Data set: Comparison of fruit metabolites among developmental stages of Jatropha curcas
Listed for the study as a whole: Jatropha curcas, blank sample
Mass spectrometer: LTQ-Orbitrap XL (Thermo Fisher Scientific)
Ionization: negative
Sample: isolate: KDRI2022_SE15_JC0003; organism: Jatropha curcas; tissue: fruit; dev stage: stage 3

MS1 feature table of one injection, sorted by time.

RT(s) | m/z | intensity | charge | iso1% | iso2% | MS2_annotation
9 | 160.956 | 2.4e6 | - | - | - |
39 | 179.056 | 2.5e6 | - | - | - |
90 | 179.056 | 2.1e6 | - | - | - |
98 | 160.956 | 2.4e6 | 1 | 6 | - |
230 | 160.956 | 1.6e6 | - | - | - |
236 | 264.967 | 1.2e6 | - | - | - |
252 | 220.959 | 4.7e6 | - | - | - |
268 | 160.956 | 2.1e6 | - | - | - |
280 | 158.978 | 4.9e6 | - | - | - |
282 | 462.081 | 1.5e6 | - | - | - |
290 | 615.899 | 7.7e5 | - | - | - |
292 | 588.900 | 7.6e5 | 1 | 55 | 27 |
293 | 272.958 | 1.7e7 | 1 | 24 | 28 |
293 | 386.938 | 8.2e6 | 1 | 35 | 42 |
293 | 500.918 | 5.3e6 | 1 | 49 | 50 |
293 | 472.924 | 1.4e6 | 1 | 41 | 45 |
293 | 586.904 | 1.2e6 | - | - | - |
293 | 159.979 | 1.1e6 | 1 | 11 | - |
293 | 614.898 | 9.5e5 | - | - | - |
293 | 587.904 | 9.1e5 | - | - | - |
293 | 503.917 | 9.0e5 | - | - | - |
295 | 158.978 | 8.9e6 | 1 | 3 | 14 |
295 | 130.983 | 1.2e6 | - | - | - |
298 | 576.061 | 1.2e6 | - | - | - |
302 | 462.081 | 1.6e6 | 1 | 21 | 14 |
312 | 348.101 | 7.0e6 | 1 | 15 | 3 |
312 | 218.962 | 5.8e6 | 1 | 8 | 68 |
312 | 160.956 | 1.6e6 | 1 | 6 | 54 |
312 | 394.107 | 1.5e6 | - | - | - |
312 | 568.070 | 1.2e6 | 1 | 23 | 58 |
312 | 697.210 | 1.2e6 | 1 | 27 | 8 |
312 | 207.059 | 1.2e6 | 1 | 11 | 3 |
312 | 875.324 | 1.0e6 | 1 | 35 | - |
316 | 338.988 | 1.1e7 | 1 | 6 | 2 |
317 | 376.944 | 1.4e6 | - | - | - |
319 | 128.959 | 7.8e6 | - | - | - |
319 | 112.986 | 2.2e6 | - | - | - |
319 | 196.947 | 1.0e6 | - | - | - |
319 | 432.062 | 9.0e5 | 1 | 21 | - |
323 | 180.921 | 2.7e6 | - | - | - |
323 | 302.838 | 1.8e6 | - | - | - |
323 | 264.882 | 1.5e6 | - | - | - |
323 | 386.799 | 1.3e6 | - | - | - |
323 | 470.760 | 9.1e5 | - | - | - |
326 | 364.869 | 1.9e6 | 1 | 4 | 19 |
326 | 280.908 | 1.8e6 | 1 | 4 | 12 |
326 | 448.830 | 1.5e6 | 1 | 8 | 27 |
328 | 532.791 | 1.4e6 | 1 | 6 | 32 |
328 | 616.753 | 1.2e6 | 1 | 6 | 37 |
328 | 700.714 | 9.7e5 | 1 | 15 | 44 |
328 | 784.675 | 8.5e5 | 1 | 16 | 59 |
330 | 128.959 | 2.3e7 | 1 | 2 | 8 |
331 | 296.882 | 1.1e7 | 1 | 4 | 23 |
331 | 212.921 | 9.2e6 | 1 | 3 | 13 |
331 | 380.843 | 8.9e6 | 1 | 5 | 26 |
331 | 464.804 | 6.4e6 | 1 | 5 | 36 |
331 | 548.765 | 4.7e6 | 1 | 6 | 40 |
331 | 632.726 | 3.9e6 | 1 | 5 | 47 |
331 | 800.649 | 2.3e6 | 1 | 30 | 71 |
331 | 884.610 | 1.9e6 | 1 | 30 | 73 |
331 | 968.571 | 1.1e6 | 1 | 37 | 94 |
331 | 1052.532 | 8.0e5 | 1 | 37 | - |
333 | 128.959 | 2.5e7 | 1 | 2 | 8 |
333 | 716.688 | 3.3e6 | 1 | 17 | 51 |
333 | 1054.531 | 8.9e5 | 1 | 24 | 28 |
336 | 180.931 | 4.3e6 | - | - | - |
336 | 264.892 | 2.9e6 | - | - | - |
336 | 342.983 | 8.0e5 | - | - | - |
338 | 232.902 | 3.5e6 | - | - | - |
338 | 278.908 | 1.5e6 | - | - | - |
340 | 194.946 | 2.8e7 | 1 | 0 | 3 |
340 | 330.879 | 3.7e6 | - | - | - |
340 | 259.022 | 3.6e6 | 1 | 5 | 2 |
340 | 446.079 | 2.2e6 | 1 | 17 | 3 |
340 | 662.765 | 1.9e6 | - | - | - |
340 | 564.788 | 1.8e6 | - | - | - |
342 | 142.975 | 9.9e6 | - | - | - |
342 | 428.856 | 4.6e6 | - | - | - |
342 | 526.832 | 4.4e6 | - | - | - |
342 | 624.809 | 3.9e6 | - | - | - |
342 | 722.786 | 1.8e6 | - | - | - |
342 | 760.742 | 1.1e6 | - | - | - |
342 | 316.939 | 9.8e5 | 1 | 10 | 63 |
343 | 194.946 | 4.7e7 | 1 | 0 | 2 |
343 | 292.923 | 4.3e7 | 1 | 0 | 2 |
343 | 390.900 | 2.3e7 | 1 | 0 | 3 |
343 | 488.877 | 7.7e6 | - | - | - |
343 | 356.999 | 4.6e6 | 1 | 5 | - |
343 | 454.976 | 3.4e6 | 1 | 5 | 3 |
343 | 176.936 | 3.3e6 | - | - | - |
343 | 586.853 | 2.3e6 | - | - | - |
343 | 552.953 | 1.3e6 | 1 | 6 | - |
343 | 171.006 | 9.7e5 | - | - | - |
345 | 277.033 | 7.8e6 | 1 | 6 | 2 |
345 | 375.010 | 4.4e6 | 1 | 5 | 2 |
345 | 132.030 | 2.2e6 | - | - | - |
345 | 268.983 | 1.9e6 | 1 | 3 | - |
345 | 366.960 | 1.6e6 | - | - | - |
347 | 565.047 | 2.1e6 | 1 | 14 | 3 |
348 | 230.007 | 1.3e7 | 1 | 4 | 1 |
348 | 327.984 | 3.6e6 | 1 | 3 | - |
350 | 132.030 | 1.6e7 | 1 | 4 | 1 |
350 | 132.946 | 2.4e6 | - | - | - |
350 | 365.939 | 1.0e6 | - | - | - |
350 | 307.007 | 8.6e5 | - | - | - |
351 | 145.062 | 2.2e6 | 1 | 5 | - |
351 | 181.038 | 1.6e6 | - | - | - |
353 | 186.965 | 5.2e6 | - | - | - |
353 | 243.038 | 2.8e6 | 1 | 4 | 25 |
353 | 191.020 | 1.6e6 | 1 | 5 | - |
355 | 312.093 | 2.6e6 | 1 | 9 | - |
355 | 209.030 | 2.3e6 | 1 | 6 | - |
355 | 389.093 | 8.0e5 | 1 | 13 | - |
356 | 277.033 | 1.3e7 | 1 | 6 | 1 |
356 | 179.056 | 2.9e6 | - | - | - |
356 | 291.048 | 2.2e6 | 1 | 6 | - |
356 | 325.125 | 1.9e6 | 1 | 8 | - |
356 | 355.088 | 1.7e6 | 1 | 10 | - |
356 | 457.096 | 1.4e6 | 1 | 11 | - |
356 | 354.109 | 1.0e6 | - | - | - |
358 | 215.033 | 7.3e7 | 1 | 6 | 31 |
358 | 146.046 | 6.7e6 | 1 | 5 | - |
358 | 395.096 | 5.0e6 | 1 | 11 | 28 |
358 | 195.051 | 2.3e6 | - | - | - |
360 | 326.109 | 3.9e6 | 1 | 11 | 1 |
360 | 238.093 | 8.6e5 | - | - | - |
361 | 269.051 | 5.8e7 | 1 | 9 | 2 |
363 | 195.051 | 6.2e6 | 1 | 6 | 1 |
365 | 161.045 | 3.7e6 | - | - | - |
365 | 165.040 | 2.5e6 | - | - | - |
366 | 405.124 | 3.8e6 | 1 | 11 | 2 |
368 | 143.035 | 2.6e6 | - | - | - |
368 | 119.035 | 2.4e6 | 1 | 3 | - |
368 | 461.150 | 1.6e6 | 1 | 17 | - |
368 | 375.114 | 7.7e5 | 1 | 16 | - |
369 | 101.024 | 3.5e6 | 1 | 4 | - |
371 | 225.061 | 1.3e8 | 1 | 8 | 2 |
371 | 113.024 | 2.5e6 | 1 | 5 | - |
371 | 255.072 | 8.7e5 | 1 | 7 | - |
373 | 179.056 | 6.7e7 | 1 | 7 | 1 |
373 | 417.125 | 7.0e6 | 1 | 12 | 2 |
373 | 161.046 | 6.1e6 | 1 | 6 | 1 |
373 | 237.061 | 5.5e6 | 1 | 8 | 1 |
373 | 207.051 | 3.6e6 | - | - | - |
373 | 359.119 | 3.3e6 | 1 | 9 | 1 |
373 | 131.035 | 1.2e6 | - | - | - |
373 | 149.046 | 1.1e6 | 1 | 6 | - |
373 | 225.065 | 8.6e5 | - | - | - |
374 | 165.040 | 1.7e7 | 1 | 5 | 1 |
374 | 345.104 | 9.2e6 | 1 | 9 | 2 |
374 | 399.025 | 4.0e6 | 1 | 11 | 63 |
374 | 135.030 | 1.6e6 | - | - | - |
376 | 165.040 | 1.5e7 | 1 | 5 | 1 |
376 | 382.135 | 8.5e6 | 1 | 12 | 1 |
376 | 202.072 | 6.9e6 | 1 | 7 | - |
376 | 528.165 | 6.2e6 | 1 | 19 | 3 |
376 | 242.052 | 1.1e6 | 1 | 4 | - |
379 | 223.046 | 4.6e6 | 1 | 6 | - |
379 | 544.188 | 3.4e6 | 1 | 18 | 4 |
379 | 439.085 | 1.7e6 | 1 | 12 | - |
381 | 315.093 | 2.3e7 | 1 | 10 | 2 |
381 | 690.218 | 2.1e6 | 1 | 25 | 5 |
381 | 579.177 | 1.4e6 | 1 | 21 | 3 |
381 | 507.156 | 9.3e5 | 1 | 23 | - |
381 | 781.201 | 8.1e5 | 1 | 27 | 9 |
382 | 377.085 | 3.4e6 | 1 | 10 | 30 |
382 | 271.067 | 1.9e6 | 1 | 6 | - |
382 | 639.198 | 8.6e5 | 1 | 18 | - |
384 | 477.145 | 4.1e7 | 1 | 18 | 3 |
384 | 819.261 | 5.1e6 | 1 | 24 | 6 |
384 | 1070.337 | 1.1e6 | 2 | 70 | - |
384 | 1161.377 | 8.6e5 | 1 | 50 | 17 |
385 | 135.030 | 2.6e7 | 1 | 5 | 1 |
390 | 387.114 | 4.9e7 | 1 | 15 | 2 |
390 | 729.229 | 4.6e7 | 1 | 28 | 6 |
390 | 341.109 | 9.6e6 | 1 | 12 | 2 |
390 | 431.104 | 8.8e6 | 1 | 14 | 2 |
390 | 683.224 | 8.4e6 | 1 | 22 | 6 |
390 | 1025.340 | 3.8e6 | 1 | 34 | 13 |
390 | 1071.345 | 3.3e6 | 1 | 36 | 12 |
390 | 561.078 | 1.8e6 | 1 | 18 | 56 |
390 | 1367.455 | 1.4e6 | 1 | 55 | 19 |
392 | 1241.395 | 9.0e5 | 2 | 90 | - |
394 | 719.201 | 2.5e6 | 1 | 23 | 28 |
395 | 773.219 | 1.5e6 | 1 | 30 | 10 |
395 | 701.235 | 9.4e5 | - | - | - |
397 | 359.119 | 1.3e6 | 1 | 12 | - |
397 | 113.024 | 9.7e5 | - | - | - |
398 | 875.288 | 5.2e6 | 1 | 29 | 8 |
398 | 505.177 | 4.4e6 | 1 | 16 | 2 |
398 | 426.021 | 2.5e6 | 1 | 10 | 2 |
398 | 768.138 | 1.5e6 | 1 | 21 | 6 |
400 | 533.171 | 4.3e7 | 1 | 21 | 4 |
400 | 281.051 | 4.4e6 | 1 | 8 | 1 |
400 | 695.224 | 4.0e6 | 1 | 22 | 5 |
400 | 1037.340 | 9.1e5 | 1 | 38 | 15 |
401 | 383.119 | 7.0e7 | 1 | 15 | 2 |
401 | 191.056 | 6.9e7 | 1 | 6 | 1 |
401 | 192.059 | 5.5e6 | 1 | 15 | 1 |
403 | 421.075 | 9.2e5 | 1 | 14 | 6 |
403 | 289.033 | 8.7e5 | 1 | 5 | - |
404 | 371.119 | 1.2e7 | 1 | 13 | 2 |
404 | 521.172 | 1.7e6 | 1 | 18 | - |
406 | 415.109 | 7.2e6 | 1 | 12 | 2 |
406 | 328.103 | 1.7e6 | - | - | - |
406 | 670.219 | 9.6e5 | 1 | 31 | - |
411 | 251.040 | 2.3e6 | 1 | 7 | 2 |
411 | 742.067 | 2.2e6 | 1 | 19 | 5 |
411 | 205.035 | 1.6e6 | 1 | 6 | - |
411 | 129.019 | 8.7e5 | - | - | - |
413 | 223.046 | 2.9e6 | 1 | 7 | - |
413 | 269.051 | 2.8e6 | 1 | 7 | - |
413 | 173.009 | 2.0e6 | 1 | 6 | - |
413 | 313.041 | 1.3e6 | 1 | 8 | - |
413 | 528.165 | 1.2e6 | 1 | 23 | 5 |
413 | 572.154 | 1.1e6 | 1 | 23 | 4 |
414 | 173.093 | 3.1e6 | 1 | 7 | - |
414 | 353.156 | 1.4e6 | 1 | 12 | - |
414 | 397.146 | 1.2e6 | 1 | 12 | - |
416 | 209.066 | 1.0e7 | 1 | 6 | 1 |
416 | 389.129 | 1.5e6 | 1 | 12 | - |
416 | 551.182 | 9.2e5 | 1 | 24 | - |
416 | 433.119 | 9.2e5 | 1 | 16 | - |
418 | 149.045 | 3.1e6 | 1 | 11 | - |
418 | 348.102 | 1.6e6 | 1 | 14 | 5 |
420 | 401.093 | 1.4e6 | 1 | 15 | - |
420 | 359.119 | 1.2e6 | 1 | 9 | - |
420 | 521.171 | 8.8e5 | 1 | 18 | - |
421 | 149.045 | 7.7e6 | 1 | 5 | - |
421 | 371.082 | 3.7e6 | 1 | 11 | - |
421 | 341.072 | 3.5e6 | 1 | 10 | - |
421 | 281.015 | 2.3e6 | 1 | 7 | - |
421 | 383.082 | 1.6e6 | 1 | 11 | - |
421 | 329.108 | 1.1e6 | 1 | 11 | - |
421 | 491.161 | 8.2e5 | 1 | 16 | - |
423 | 237.025 | 4.1e6 | 1 | 5 | - |
423 | 540.128 | 3.0e6 | 1 | 19 | 3 |
423 | 133.014 | 2.8e6 | - | - | - |
423 | 173.009 | 2.2e6 | - | - | - |
423 | 323.028 | 1.8e6 | 1 | 6 | - |
423 | 144.030 | 1.5e6 | - | - | - |
423 | 410.988 | 1.4e6 | 1 | 13 | 61 |
423 | 549.166 | 1.3e6 | 1 | 20 | - |
423 | 515.054 | 1.2e6 | - | - | - |
423 | 226.996 | 1.2e6 | - | - | - |
423 | 112.988 | 8.1e5 | - | - | - |
423 | 219.014 | 7.8e5 | - | - | - |
423 | 357.103 | 7.7e5 | 1 | 12 | - |
425 | 325.041 | 5.0e6 | 1 | 8 | - |
425 | 643.171 | 3.0e6 | 1 | 23 | 5 |
425 | 723.218 | 1.6e6 | 1 | 27 | - |
425 | 473.150 | 1.5e6 | 1 | 14 | - |
425 | 115.004 | 1.3e6 | - | - | - |
426 | 191.019 | 3.6e6 | 1 | 5 | - |
426 | 777.192 | 1.9e6 | 1 | 27 | 7 |
426 | 469.119 | 1.9e6 | 1 | 15 | - |
426 | 455.103 | 1.9e6 | 1 | 16 | - |
426 | 337.077 | 1.7e6 | 1 | 8 | - |
426 | 796.121 | 1.4e6 | 1 | 25 | - |
426 | 857.239 | 1.3e6 | 1 | 35 | 8 |
426 | 637.182 | 9.0e5 | 1 | 29 | - |
428 | 133.014 | 7.4e7 | 1 | 4 | 1 |
428 | 267.035 | 4.0e6 | 1 | 7 | 2 |
430 | 611.143 | 2.2e6 | 1 | 18 | 7 |
435 | 304.991 | 1.6e6 | 1 | 8 | 7 |
435 | 475.129 | 1.4e6 | 1 | 18 | 4 |
445 | 101.024 | 1.4e6 | - | - | - |
448 | 207.051 | 4.3e6 | - | - | - |
448 | 145.014 | 2.8e6 | 1 | 4 | - |
457 | 179.056 | 1.6e7 | - | - | - |
469 | 133.014 | 2.6e7 | - | - | - |
471 | 207.051 | 4.2e6 | - | - | - | C7H11O7-
474 | 133.014 | 2.3e7 | - | - | - |
488 | 179.056 | 1.6e7 | - | - | - |
488 | 399.024 | 1.0e6 | 1 | 15 | - |
488 | 215.032 | 8.8e5 | - | - | - |
495 | 203.019 | 2.3e6 | - | - | - |
506 | 173.045 | 8.6e5 | 1 | 6 | - |
506 | 219.051 | 8.3e5 | - | - | - |
508 | 161.045 | 2.6e6 | - | - | - |
508 | 528.164 | 1.7e6 | 1 | 25 | - |
508 | 101.024 | 8.9e5 | - | - | - |
509 | 697.210 | 9.1e5 | - | - | - |
529 | 179.056 | 1.3e7 | - | - | - |
529 | 161.045 | 2.5e6 | - | - | - |
532 | 111.009 | 1.8e6 | - | - | - |
541 | 191.019 | 2.8e7 | 1 | 6 | 1 |
541 | 383.046 | 1.9e6 | 1 | 12 | 2 |
541 | 1021.345 | 8.1e5 | 1 | 39 | 14 |
542 | 111.009 | 3.0e6 | 1 | 4 | - |
546 | 179.056 | 1.3e7 | - | - | - |
563 | 349.105 | 9.1e5 | 1 | 7 | - |
570 | 348.101 | 5.3e6 | - | - | - |
570 | 528.164 | 1.4e6 | 1 | 19 | - |
570 | 394.107 | 1.2e6 | 1 | 18 | - |
570 | 207.059 | 9.5e5 | 1 | 10 | - |
570 | 697.210 | 8.5e5 | 1 | 36 | 10 |
570 | 875.324 | 8.3e5 | 1 | 41 | 11 |
570 | 568.070 | 7.9e5 | 1 | 26 | 70 |
577 | 134.047 | 1.6e6 | - | - | - |
577 | 723.218 | 1.6e6 | - | - | - |
577 | 662.100 | 1.1e6 | - | - | - |
577 | 269.087 | 1.1e6 | - | - | - |
579 | 203.019 | 2.3e6 | 1 | 5 | - |
581 | 395.046 | 7.7e5 | - | - | - |
582 | 191.019 | 4.7e7 | 1 | 7 | 1 |
582 | 111.009 | 3.8e6 | 1 | 4 | - |
584 | 383.046 | 3.9e6 | 1 | 10 | - |
584 | 1021.345 | 9.3e5 | 1 | 40 | 16 |
586 | 179.056 | 1.0e7 | - | - | - |
589 | 161.045 | 2.4e6 | - | - | - |
596 | 179.056 | 1.1e7 | - | - | - |
598 | 161.045 | 2.6e6 | - | - | - |
608 | 179.056 | 1.1e7 | - | - | - |
608 | 528.164 | 1.3e6 | - | - | - |
619 | 160.956 | 1.6e6 | - | - | - |
622 | 875.324 | 9.5e5 | - | - | - |
624 | 697.210 | 1.0e6 | 1 | 38 | 7 |
626 | 218.962 | 6.1e6 | - | - | - |
626 | 568.070 | 9.7e5 | 1 | 26 | 68 |
635 | 207.059 | 1.1e6 | - | - | - |
637 | 611.143 | 1.8e6 | 1 | 20 | 8 |
649 | 348.101 | 6.1e6 | 1 | 17 | - |
665 | 179.056 | 1.0e7 | - | - | - |
674 | 161.045 | 2.6e6 | - | - | - |
675 | 179.056 | 1.2e7 | - | - | - |
675 | 264.967 | 8.4e5 | - | - | - |
681 | 160.956 | 1.6e6 | - | - | - |
684 | 220.959 | 3.8e6 | - | - | - |
684 | 394.107 | 1.3e6 | - | - | - |
698 | 289.067 | 7.3e6 | 1 | 10 | 1 |
698 | 243.062 | 3.6e6 | 1 | 8 | - |
698 | 592.170 | 2.8e6 | 1 | 20 | 4 |
698 | 279.038 | 1.1e6 | 1 | 7 | 22 |
698 | 463.030 | 1.1e6 | 1 | 18 | 58 |
705 | 117.019 | 3.4e6 | - | - | - |
705 | 147.030 | 8.0e5 | 1 | 4 | - |
709 | 179.056 | 1.0e7 | - | - | - |
711 | 117.019 | 6.5e6 | 1 | 4 | 1 |
711 | 466.128 | 8.2e5 | 1 | 21 | - |
712 | 179.056 | 1.1e7 | - | - | - |
725 | 161.045 | 2.9e6 | - | - | - |
734 | 515.160 | 8.9e5 | 1 | 23 | - |
737 | 161.045 | 4.6e6 | 1 | 5 | 1 |
739 | 493.118 | 1.5e6 | 1 | 19 | - |
739 | 162.953 | 1.0e6 | - | - | - |
741 | 115.004 | 1.9e6 | 1 | 3 | - |
741 | 160.956 | 1.6e6 | - | - | - |
741 | 464.112 | 1.0e6 | 1 | 18 | - |
743 | 573.075 | 1.1e6 | 1 | 21 | 6 |
744 | 312.094 | 3.9e6 | 1 | 10 | - |
744 | 615.197 | 7.9e5 | 1 | 25 | - |
753 | 680.175 | 4.0e6 | 1 | 29 | - |
754 | 493.119 | 9.8e5 | 1 | 20 | - |
762 | 331.066 | 6.9e7 | 1 | 14 | 2 |
764 | 663.140 | 1.2e8 | 1 | 29 | 8 |
764 | 995.214 | 1.2e7 | 1 | 32 | 10 |
764 | 1327.287 | 2.9e6 | 2 | 92 | - |
764 | 1493.323 | 2.2e6 | 2 | 128 | - |
770 | 680.175 | 4.3e6 | 1 | 27 | 5 |
770 | 551.035 | 2.2e6 | 1 | 19 | 60 |
770 | 367.043 | 1.3e6 | 1 | 15 | 26 |
770 | 394.062 | 8.3e5 | 1 | 16 | - |
772 | 161.045 | 2.4e6 | - | - | - |
780 | 160.956 | 1.5e6 | - | - | - |
780 | 162.953 | 8.5e5 | - | - | - |
784 | 179.056 | 1.1e7 | 1 | 0 | - |
784 | 161.045 | 3.1e6 | - | - | - |
794 | 663.140 | 1.6e6 | 1 | 27 | 6 |
794 | 325.113 | 1.6e6 | 1 | 11 | - |
799 | 169.014 | 1.4e6 | 1 | 6 | - |
799 | 411.023 | 1.3e6 | - | - | - |
803 | 179.056 | 1.1e7 | - | - | - |
806 | 244.986 | 5.6e6 | 1 | 3 | - |
806 | 490.979 | 5.3e6 | 1 | 11 | 8 |
806 | 241.002 | 8.6e5 | 1 | 5 | - |
808 | 113.024 | 8.3e5 | - | - | - |
813 | 207.059 | 1.3e6 | - | - | - |
813 | 162.953 | 1.0e6 | - | - | - |
815 | 179.056 | 1.2e7 | - | - | - |
817 | 394.107 | 1.1e6 | - | - | - |
827 | 331.066 | 1.3e7 | 1 | 14 | 1 |
827 | 680.175 | 1.5e6 | 1 | 37 | 7 |
827 | 663.140 | 1.1e6 | 1 | 30 | 7 |
831 | 493.118 | 1.7e6 | 1 | 18 | 3 |
834 | 161.045 | 3.3e6 | - | - | - |
836 | 528.164 | 9.6e5 | - | - | - |
838 | 179.056 | 1.1e7 | - | - | - |
838 | 875.324 | 9.1e5 | 1 | 37 | - |
839 | 348.101 | 5.6e6 | 1 | 16 | 4 |
839 | 697.210 | 1.1e6 | - | - | - |
839 | 568.070 | 9.4e5 | 1 | 27 | 68 |
845 | 323.134 | 8.1e5 | 1 | 14 | - |
848 | 423.113 | 1.3e6 | 1 | 13 | - |
850 | 343.066 | 1.4e7 | 1 | 14 | 1 |
850 | 243.050 | 1.3e7 | 1 | 10 | 1 |
850 | 587.123 | 6.8e6 | 1 | 21 | 4 |
850 | 487.108 | 5.6e6 | 1 | 17 | - |
850 | 592.159 | 2.1e6 | 1 | 25 | 6 |
850 | 687.139 | 1.8e6 | 1 | 24 | - |
